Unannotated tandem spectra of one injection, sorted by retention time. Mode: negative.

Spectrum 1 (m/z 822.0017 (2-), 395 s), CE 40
peaks:
  202.079: 1.00
  203.087: 0.91
  201.072: 0.40
  158.926: 0.06
  78.959: 0.05
  78.436: 0.04
  482.955: 0.04
  402.996: 0.04
  143.046: 0.03
  450.296: 0.03

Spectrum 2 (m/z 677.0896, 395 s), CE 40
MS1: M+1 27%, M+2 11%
peaks:
  202.079: 1.00
  203.087: 0.93
  201.071: 0.48
  677.090: 0.17
  328.059: 0.16
  326.042: 0.12
  167.045: 0.10
  236.066: 0.09
  150.018: 0.06
  193.059: 0.05

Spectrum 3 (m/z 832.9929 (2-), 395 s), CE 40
peaks:
  202.079: 1.00
  203.087: 0.86
  201.071: 0.40
  598.122: 0.04
  1164.919: 0.04
  606.935: 0.03
  206.555: 0.03
  1484.630: 0.03
  475.822: 0.03
  111.531: 0.03

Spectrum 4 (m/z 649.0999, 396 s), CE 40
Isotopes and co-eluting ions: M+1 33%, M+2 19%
peaks:
  202.079: 1.00
  203.087: 0.84
  201.072: 0.40
  342.016: 0.27
  649.100: 0.24
  344.032: 0.20
  252.038: 0.14
  310.043: 0.13
  183.018: 0.10
  128.036: 0.08

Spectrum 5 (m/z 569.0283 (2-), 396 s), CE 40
peaks:
  202.079: 1.00
  203.087: 0.83
  201.072: 0.36
  78.959: 0.11
  158.925: 0.06
  402.997: 0.05
  406.967: 0.03
  129.890: 0.03
  50.105: 0.03
  193.700: 0.03

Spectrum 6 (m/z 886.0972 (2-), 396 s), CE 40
peaks:
  203.087: 1.00
  202.079: 0.99
  201.072: 0.42
  202.056: 0.06
  611.149: 0.04
  650.317: 0.03
  202.977: 0.03
  303.980: 0.03
  60.161: 0.03
  270.936: 0.03

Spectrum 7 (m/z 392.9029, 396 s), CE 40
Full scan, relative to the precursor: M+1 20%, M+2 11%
peaks:
  278.872: 1.00
  202.079: 0.33
  203.087: 0.29
  392.904: 0.24
  201.072: 0.15
  78.959: 0.08
  198.905: 0.06
  296.883: 0.04
  260.862: 0.03
  332.884: 0.02

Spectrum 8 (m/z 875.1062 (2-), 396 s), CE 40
peaks:
  202.079: 1.00
  203.087: 0.99
  201.071: 0.43
  611.140: 0.05
  306.077: 0.04
  1120.318: 0.04
  1741.189: 0.04
  128.034: 0.04
  114.656: 0.03
  414.000: 0.03

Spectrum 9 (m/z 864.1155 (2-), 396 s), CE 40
peaks:
  203.087: 1.00
  202.079: 1.00
  201.072: 0.47
  611.148: 0.08
  143.047: 0.05
  272.088: 0.04
  116.525: 0.04
  219.082: 0.04
  833.723: 0.04
  1649.777: 0.04

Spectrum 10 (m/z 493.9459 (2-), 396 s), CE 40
peaks:
  202.079: 1.00
  203.087: 0.84
  201.072: 0.37
  78.959: 0.09
  158.926: 0.07
  278.871: 0.06
  402.995: 0.05
  584.892: 0.04
  149.468: 0.03
  50.594: 0.03

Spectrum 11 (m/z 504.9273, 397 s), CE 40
peaks:
  202.079: 1.00
  203.087: 0.88
  78.959: 0.61
  278.872: 0.56
  504.935: 0.52
  201.071: 0.51
  158.926: 0.49
  406.967: 0.39
  260.860: 0.17
  486.925: 0.17

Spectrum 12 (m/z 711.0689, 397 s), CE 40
peaks:
  202.079: 1.00
  203.087: 0.91
  201.071: 0.35
  309.996: 0.16
  202.056: 0.06
  209.932: 0.06
  203.051: 0.04
  226.959: 0.03
  146.818: 0.03
  172.179: 0.03

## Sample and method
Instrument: Thermo Orbitrap Exploris 120
Run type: pooled QC
Run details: material: Tumor cells; chromatography: HILIC; Atlantis Premier BEH Z-HILIC Column (2.1 × 100 mm, 1.7 μm)
Dataset: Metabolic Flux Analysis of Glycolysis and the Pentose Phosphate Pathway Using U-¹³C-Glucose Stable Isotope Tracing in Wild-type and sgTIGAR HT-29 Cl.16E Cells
